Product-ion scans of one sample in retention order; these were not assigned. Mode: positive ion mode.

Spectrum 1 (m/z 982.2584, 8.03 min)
(982.2604,100) | (371.1011,18) |
(355.0698,15) | (445.1210,14) |
(429.0895,9) | (341.0172,5) |
(281.0512,4) | (519.1396,3) |
(503.1116,2) | (266.9984,2) |
(297.0797,1) | (223.0612,1) |
(593.1614,1)

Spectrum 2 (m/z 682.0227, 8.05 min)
(664.4584,100) | (665.4696,72) |
(496.2684,26) | (608.3922,26) |
(552.3416,24) | (609.4110,18) |
(609.3793,15) | (497.2703,14) |
(553.3476,14) | (495.2662,12) |
(551.3200,11) | (552.3157,9) |
(384.1455,9) | (440.1954,7)

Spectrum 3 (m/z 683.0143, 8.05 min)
(665.4561,100) | (609.3931,28) |
(610.4256,26) | (666.4482,17) |
(553.3378,17) | (666.4681,12) |
(429.0995,12) | (552.3250,9) |
(666.4802,8) | (440.2114,8) |
(665.5003,7) | (609.4298,7) |
(554.3243,7) | (301.1426,7)

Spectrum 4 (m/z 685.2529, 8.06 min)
(430.0907,100) | (429.0892,61) |
(341.0185,51) | (342.0197,50) |
(356.0720,40) | (355.0702,35) |
(221.0844,21) | (281.0512,12) |
(207.0321,12) | (222.0849,11) |
(401.9850,9) | (282.0522,9) |
(266.9997,9) | (147.0653,7)

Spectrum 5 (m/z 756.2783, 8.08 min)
(88.1142,100) | (505.0995,35) |
(697.3503,18) | (577.1225,17) |
(489.0609,15) | (551.5050,8) |
(483.3625,8)

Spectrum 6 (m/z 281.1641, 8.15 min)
(151.0278,100) | (150.0269,89) |
(149.0238,68) | (281.1619,42) |
(207.0930,20) | (206.0911,8) |
(205.0836,7) | (123.0356,5)

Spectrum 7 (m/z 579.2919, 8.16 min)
(301.1416,100) | (579.2950,17)

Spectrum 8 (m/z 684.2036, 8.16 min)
(684.2042,100) | (429.0887,32) |
(341.0172,20) | (355.0707,12) |
(221.0846,5) | (281.0516,4) |
(207.0321,2) | (266.9997,2) |
(400.9847,2) | (295.1051,2) |
(147.0653,1)

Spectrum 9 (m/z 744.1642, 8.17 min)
(727.1396,100) | (489.0526,57) |
(355.0679,47) | (727.1970,19) |
(221.0832,19) | (534.9722,18) |
(711.1022,16) | (281.0582,15) |
(400.9791,11) | (415.0443,10) |
(341.0141,9) | (623.0259,8) |
(709.5130,8) | (549.0112,6)

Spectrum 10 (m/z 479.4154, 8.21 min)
(88.1133,100) | (89.1162,23)

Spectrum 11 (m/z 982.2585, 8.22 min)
(982.2586,100) | (371.1021,33) |
(355.0709,25) | (445.1209,24) |
(429.0896,15) | (341.0187,8) |
(281.0515,8) | (519.1389,6) |
(503.1089,4) | (297.0825,3) |
(266.9990,3) | (223.0634,2)

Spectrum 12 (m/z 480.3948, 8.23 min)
(88.1139,100) | (89.1173,56) |
(167.9974,34) | (372.9811,9) |
(174.1291,8) | (281.0420,6) |
(463.3941,5) | (73.0420,5)

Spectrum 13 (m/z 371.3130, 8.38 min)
(371.3099,100) | (129.0557,79) |
(59.0630,60) | (147.0703,54) |
(268.9788,53) | (267.0011,44) |
(354.3369,32) | (101.0638,30) |
(111.0457,25) | (259.1867,23) |
(241.1793,22) | (285.1703,19) |
(71.0873,9) | (267.0230,9)

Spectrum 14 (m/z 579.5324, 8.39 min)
(301.1407,100) | (579.5328,81)

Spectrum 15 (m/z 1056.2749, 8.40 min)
(1056.2817,100) | (371.1014,14) |
(445.1211,10) | (355.0692,10) |
(429.0916,6) | (341.0156,3) |
(281.0522,3) | (519.1376,2) |
(503.1079,2) | (266.9997,1) |
(1052.8517,1)

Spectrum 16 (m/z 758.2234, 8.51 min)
(758.2194,100) | (503.1063,63) |
(281.0505,53) | (429.0880,49) |
(355.0699,32) | (341.0175,31) |
(415.0367,29) | (221.0842,20) |
(147.0652,10) | (207.0322,9) |
(326.9658,8) | (295.1032,7) |
(266.9988,5) | (741.1938,5)

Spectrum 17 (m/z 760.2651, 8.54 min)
(505.1055,100) | (281.0509,94) |
(431.0874,63) | (283.0490,62) |
(282.0515,47) | (503.1069,42) |
(429.0885,40) | (341.0178,39) |
(504.1085,39) | (343.0157,37) |
(417.0348,34) | (355.0700,32) |
(357.0679,32) | (430.0900,30)

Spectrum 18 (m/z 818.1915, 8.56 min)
(818.1876,100) | (429.0894,10) |
(355.0727,10) | (563.0752,8) |
(801.1647,8) | (281.0504,4) |
(801.1320,3) | (221.0822,3) |
(475.0041,3) | (400.9784,2) |
(341.0268,2) | (489.0510,2) |
(503.1181,2) | (785.1252,2)

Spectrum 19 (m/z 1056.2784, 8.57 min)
(1056.2766,100) | (371.1019,24) |
(445.1207,17) | (355.0710,16) |
(429.0887,11) | (341.0183,5) |
(281.0510,4) | (519.1387,4) |
(503.1070,3) | (266.9986,2) |
(297.0809,2)

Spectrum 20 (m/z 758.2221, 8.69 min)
(758.2219,100) | (281.0508,13) |
(503.1070,11) | (429.0884,7) |
(341.0176,6) | (355.0693,4) |
(415.0361,4) | (221.0842,3) |
(147.0653,1) | (207.0318,1) |
(326.9651,1) | (295.1027,1) |
(266.9991,1) | (741.1935,1)

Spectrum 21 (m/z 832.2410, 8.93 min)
(832.2408,100) | (355.0704,55) |
(281.0520,25) | (429.0901,17) |
(503.1089,17) | (221.0849,15) |
(415.0380,11) | (341.0192,11) |
(577.1274,9) | (267.0004,6) |
(815.2148,5) | (295.1040,4) |
(207.0326,4) | (400.9856,4)

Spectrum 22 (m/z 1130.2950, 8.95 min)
(1130.2974,100) | (371.1015,14) |
(355.0690,10) | (445.1201,10) |
(429.0898,6) | (341.0178,3) |
(281.0512,3) | (519.1384,2) |
(503.1082,2) | (266.9990,1) |
(297.0832,1)

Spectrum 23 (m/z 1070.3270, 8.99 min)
(1070.3302,100) | (371.1024,13) |
(445.1194,12) | (355.0697,10) |
(429.0874,7) | (341.0174,3) |
(519.1441,3) | (663.4598,2) |
(281.0482,2) | (503.1103,2) |
(680.4821,1) | (297.0808,1) |
(267.0000,1)

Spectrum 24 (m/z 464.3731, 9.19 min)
(464.3718,100) | (74.0982,52) |
(343.0092,6) | (447.1049,6) |
(429.0766,5) | (341.0112,4) |
(447.1184,4) | (88.1119,3) |
(223.0636,2) | (223.0805,2) |
(447.1407,2)

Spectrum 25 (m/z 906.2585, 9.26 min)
(906.2583,100) | (429.0892,44) |
(355.0709,31) | (341.0187,14) |
(281.0521,12) | (221.0850,11) |
(503.1079,6) | (889.2330,5) |
(295.1039,5) | (415.0378,4) |
(207.0326,4) | (266.9998,3) |
(400.9855,2) | (651.1450,2)

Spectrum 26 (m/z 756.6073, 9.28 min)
(756.6080,100) | (696.5864,28) |
(337.2407,14) | (397.2843,2)

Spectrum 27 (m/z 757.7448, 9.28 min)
(697.5940,100) | (757.7487,78) |
(338.2441,48) | (337.2431,47) |
(100.1140,13) | (398.2962,13) |
(503.1060,7) | (397.2837,6) |
(637.5115,6) | (697.5330,4)

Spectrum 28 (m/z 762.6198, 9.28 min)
(680.6163,100) | (184.0730,15)

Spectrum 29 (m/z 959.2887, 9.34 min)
(959.2833,100) | (681.6243,18) |
(680.6184,15) | (71.0621,8) |
(301.1413,7) | (302.1434,2) |
(664.4600,2) | (822.4746,1) |
(69.0470,1)

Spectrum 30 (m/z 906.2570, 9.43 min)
(906.2603,100) | (429.0884,19) |
(355.0699,13) | (341.0181,5) |
(281.0518,4) | (221.0844,3) |
(503.1090,2) | (889.2346,1) |
(295.1040,1) | (415.0387,1) |
(207.0324,1)

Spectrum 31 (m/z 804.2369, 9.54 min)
(804.2381,100) | (371.1010,77) |
(355.0701,73) | (413.2657,64) |
(414.2697,51) | (445.1194,35) |
(281.0497,33) | (429.0924,28) |
(341.0173,24) | (223.0626,22) |
(744.4644,16) | (500.6918,15) |
(611.8771,15) | (297.0855,14)

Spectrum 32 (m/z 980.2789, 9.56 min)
(980.2776,100) | (429.0882,29) |
(503.1071,27) | (355.0701,20) |
(281.0510,18) | (341.0181,10) |
(221.0842,10) | (963.2523,7) |
(415.0369,6) | (295.1032,5) |
(369.1223,3) | (207.0320,3) |
(977.1487,2) | (147.0652,2)

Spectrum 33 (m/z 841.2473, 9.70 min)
(841.2472,100) | (355.0710,75) |
(371.1007,59) | (281.0505,33) |
(445.1182,30) | (429.0858,28) |
(341.0194,20) | (297.0836,11) |
(223.0635,10) | (266.9968,10) |
(415.0362,8) | (207.0321,7) |
(764.4910,6) | (503.1068,6)

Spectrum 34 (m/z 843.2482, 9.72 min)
(843.2417,100) | (355.0682,32) |
(371.1027,29) | (356.0702,20) |
(373.0974,15) | (357.0638,13) |
(372.1038,12) | (281.0472,12) |
(429.0803,11) | (445.1226,10) |
(431.0888,10) | (430.0959,8) |
(223.0586,7) | (341.0120,6)

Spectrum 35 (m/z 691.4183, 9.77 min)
(413.2672,100) | (301.1416,31) |
(691.4189,29)

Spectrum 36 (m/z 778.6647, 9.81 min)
(743.6194,100) | (778.6563,94) |
(473.3267,26) | (761.6338,19) |
(221.0485,17) | (725.6121,7) |
(237.0418,5) | (461.2875,5) |
(489.3328,4)

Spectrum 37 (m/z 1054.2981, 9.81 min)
(1054.2959,100) | (355.0696,26) |
(429.0888,20) | (503.1076,19) |
(281.0511,14) | (1037.2726,10) |
(221.0841,9) | (577.1259,7) |
(341.0181,6) | (295.1034,5) |
(415.0375,5) | (369.1222,4) |
(207.0321,3) | (1050.9318,2)

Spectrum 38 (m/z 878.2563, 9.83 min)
(878.2533,100) | (355.0698,79) |
(371.1010,72) | (429.0882,42) |
(445.1181,34) | (281.0505,32) |
(341.0171,22) | (266.9989,12) |
(297.0816,11) | (223.0622,11) |
(503.1071,10) | (207.0352,6) |
(356.0728,5) | (221.0804,4)

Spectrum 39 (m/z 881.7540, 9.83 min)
(881.7484,100) | (355.0673,20) |
(357.0709,17) | (371.1035,17) |
(356.0679,13) | (372.1016,12) |
(373.0972,9) | (447.1277,8) |
(281.0486,7) | (341.0191,7) |
(432.0868,7) | (374.1072,7) |
(223.0635,7) | (431.0828,6)

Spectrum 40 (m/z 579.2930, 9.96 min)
(301.1405,100) | (579.2921,20)

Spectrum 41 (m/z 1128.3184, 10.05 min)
(1128.3147,100) | (429.0882,23) |
(355.0698,20) | (503.1075,11) |
(1111.2906,10) | (281.0511,9) |
(221.0841,8) | (341.0179,6) |
(295.1032,4) | (577.1252,4) |
(369.1219,3) | (415.0371,3) |
(651.1452,2) | (207.0321,2)

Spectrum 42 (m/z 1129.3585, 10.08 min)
(429.0892,100) | (355.0705,97) |
(430.0905,67) | (1112.2911,54) |
(356.0718,51) | (281.0518,44) |
(221.0847,35) | (503.1076,35) |
(504.1081,30) | (341.0179,24) |
(295.1035,18) | (282.0519,16) |
(369.1228,11) | (578.1274,11)

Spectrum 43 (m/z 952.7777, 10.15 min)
(952.7716,100) | (371.1019,27) |
(355.0703,27) | (445.1184,15) |
(429.0899,14) | (845.5458,13) |
(281.0513,9) | (341.0172,9) |
(372.1022,7) | (356.0700,6) |
(446.1200,4) | (621.2961,4) |
(905.6426,4) | (875.5915,4)

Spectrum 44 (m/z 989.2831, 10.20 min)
(989.2848,100) | (371.1017,57) |
(355.0704,52) | (445.1205,31) |
(429.0894,28) | (281.0517,17) |
(341.0187,15) | (503.1082,8) |
(297.0822,6) | (266.9991,6) |
(519.1406,5) | (223.0645,5) |
(372.1030,4) | (356.0707,4)

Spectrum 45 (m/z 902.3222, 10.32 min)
(902.3240,100) | (597.8634,52) |
(613.8914,28) | (598.8665,4) |
(596.8560,4) | (614.8935,2)

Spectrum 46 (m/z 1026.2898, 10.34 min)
(1026.2944,100) | (371.1023,37) |
(355.0710,31) | (445.1210,22) |
(429.0869,17) | (281.0509,10) |
(341.0182,8) | (503.1057,6) |
(519.1423,4) | (297.0823,4) |
(266.9974,3) | (223.0633,3) |
(372.0996,3) | (356.0715,2)

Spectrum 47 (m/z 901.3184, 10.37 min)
(901.3195,100) | (596.8558,32) |
(597.8641,18) | (612.8832,17) |
(613.8890,16) | (598.8676,2) |
(595.8467,2) | (611.8798,1)

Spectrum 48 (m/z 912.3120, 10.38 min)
(912.3153,100) | (608.8563,25) |
(607.8540,19) | (609.8657,18) |
(610.8716,12) | (611.8809,10) |
(612.8859,6) | (613.8882,2) |
(606.8447,2)

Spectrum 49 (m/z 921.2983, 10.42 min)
(921.3009,100) | (615.8976,13) |
(616.9007,11) | (614.8946,8) |
(613.8910,2) | (918.3692,1) |
(632.8537,1) | (633.8599,1) |
(612.8838,1) | (611.8786,1)

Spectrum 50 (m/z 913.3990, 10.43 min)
(609.8666,100) | (608.8599,87) |
(610.8723,86) | (611.8788,61) |
(612.8848,37) | (613.8903,16) |
(607.8530,9)

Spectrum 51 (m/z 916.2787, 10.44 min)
(611.8782,100) | (612.8847,94) |
(613.8904,52) | (610.8726,17) |
(614.8937,8)

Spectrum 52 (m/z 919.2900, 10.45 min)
(614.8946,100) | (613.8912,75) |
(615.9004,14) | (612.8865,10)

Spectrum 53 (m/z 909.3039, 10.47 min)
(909.2946,100) | (605.8387,13) |
(606.8455,11) | (607.8522,10) |
(608.8598,10) | (604.8337,9) |
(609.8653,7) | (610.8760,5) |
(611.8796,3) | (612.8828,2) |
(355.0736,1) | (429.0874,1) |
(445.1201,1) | (613.8826,1)

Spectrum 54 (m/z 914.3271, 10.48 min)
(914.3278,100) | (610.8729,31) |
(609.8664,27) | (611.8793,24) |
(612.8844,13) | (613.8904,6) |
(608.8605,3)

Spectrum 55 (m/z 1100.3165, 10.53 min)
(1100.3141,100) | (371.1028,31) |
(355.0717,25) | (445.1209,19) |
(429.0887,15) | (341.0193,10) |
(281.0530,9) | (503.1130,7) |
(267.0002,4) | (613.9006,3) |
(519.1444,2) | (372.0971,2) |
(577.1437,2) | (1096.7997,2)

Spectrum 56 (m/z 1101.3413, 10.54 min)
(371.1032,100) | (355.0711,96) |
(429.0882,65) | (445.1204,56) |
(281.0497,41) | (341.0173,36) |
(372.1011,31) | (356.0720,30) |
(430.0945,22) | (446.1210,22) |
(503.1055,17) | (373.1000,13) |
(267.0020,12) | (447.1248,11)

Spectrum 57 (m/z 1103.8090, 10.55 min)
(1103.8010,100) | (371.0999,12) |
(373.0997,9) | (1008.5995,9) |
(355.0662,9) | (356.0732,7) |
(357.0755,6) | (446.1268,5) |
(431.0978,5) | (281.0545,5) |
(372.0999,5) | (503.1028,5) |
(1068.6733,4) | (341.0177,4)

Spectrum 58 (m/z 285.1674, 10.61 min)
(285.1660,100) | (226.9972,51) |
(229.1073,31) | (155.0320,30) |
(201.1324,18) | (181.0180,10) |
(161.0989,8) | (133.0948,4) |
(183.9837,2) | (173.0325,2)

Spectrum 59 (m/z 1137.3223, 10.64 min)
(1137.3273,100) | (355.0681,41) |
(371.1007,32) | (445.1182,21) |
(429.0901,14) | (341.0182,13) |
(281.0526,11) | (430.0854,6) |
(297.0832,5) | (519.1369,5) |
(503.0980,4) | (266.9976,4) |
(593.1630,3) | (207.0301,3)

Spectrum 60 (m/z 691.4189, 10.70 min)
(413.2653,100) | (301.1399,32) |
(691.4171,28)

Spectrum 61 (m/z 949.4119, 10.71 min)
(949.3988,100) | (644.9417,27) |
(645.9459,13) | (612.8840,12) |
(613.8905,6) | (643.9336,2)

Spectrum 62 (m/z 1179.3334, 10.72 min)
(1179.3167,100) | (355.0658,9) |
(357.0700,8) | (371.0993,7) |
(373.1009,6) | (356.0665,4) |
(281.0495,4) | (429.0816,4) |
(448.1203,3) | (446.1052,3) |
(445.1142,3) | (431.0796,3) |
(358.0612,2) | (432.0945,2)

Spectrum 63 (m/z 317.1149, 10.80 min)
(317.1156,100) | (256.9649,11) |
(300.2647,8) | (282.2537,6) |
(257.0588,4) | (300.1653,4) |
(88.1115,3) | (299.1613,3) |
(300.2269,2) | (196.9512,2) |
(128.9521,2) | (283.0164,2) |
(232.0871,2) | (225.1558,2)

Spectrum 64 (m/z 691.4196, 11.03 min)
(413.2663,100) | (301.1402,36) |
(691.4196,26)

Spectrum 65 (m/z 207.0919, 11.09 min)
(165.9630,100) | (151.0271,47) |
(124.9401,33) | (189.1332,21) |
(73.0676,20) | (133.0997,18) |
(121.9722,16) | (65.9255,14) |
(150.0253,11) | (148.1066,11) |
(80.9504,10) | (117.0563,9) |
(105.9475,9) | (161.0959,8)

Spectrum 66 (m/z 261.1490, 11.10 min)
(98.9765,100) | (226.1549,34) |
(160.0366,32) | (159.0267,29) |
(140.0032,26) | (88.1146,24) |
(99.9799,22) | (226.1886,21) |
(159.9077,18) | (158.9952,18) |
(201.0529,17) | (159.0381,17) |
(201.0706,16) | (180.1430,15)

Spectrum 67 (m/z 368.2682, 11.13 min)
(88.1130,100) | (368.2683,45) |
(89.1156,39) | (90.1177,7) |
(199.9657,4)

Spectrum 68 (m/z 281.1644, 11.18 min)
(151.0280,100) | (150.0266,85) |
(149.0233,57) | (281.1658,32) |
(207.0909,23) | (206.0902,10) |
(205.0842,6)

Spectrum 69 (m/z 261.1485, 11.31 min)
(139.9987,100) | (98.9730,69) |
(141.0061,67) | (261.1492,61) |
(160.0231,36) | (159.0319,36) |
(98.9800,19)

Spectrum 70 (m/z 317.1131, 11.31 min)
(317.1175,100) | (256.9695,14) |
(300.2658,7) | (62.9809,2)

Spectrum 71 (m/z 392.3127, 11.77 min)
(149.0232,100) | (150.0265,50) |
(167.0338,14) | (280.1628,9) |
(168.0371,7) | (279.1590,5)

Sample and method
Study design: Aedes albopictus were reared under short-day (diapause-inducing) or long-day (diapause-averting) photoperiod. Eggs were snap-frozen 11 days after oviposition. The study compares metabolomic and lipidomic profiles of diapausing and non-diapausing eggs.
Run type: standard
Method: QTOF positive mode
Material: lipid standards
Project: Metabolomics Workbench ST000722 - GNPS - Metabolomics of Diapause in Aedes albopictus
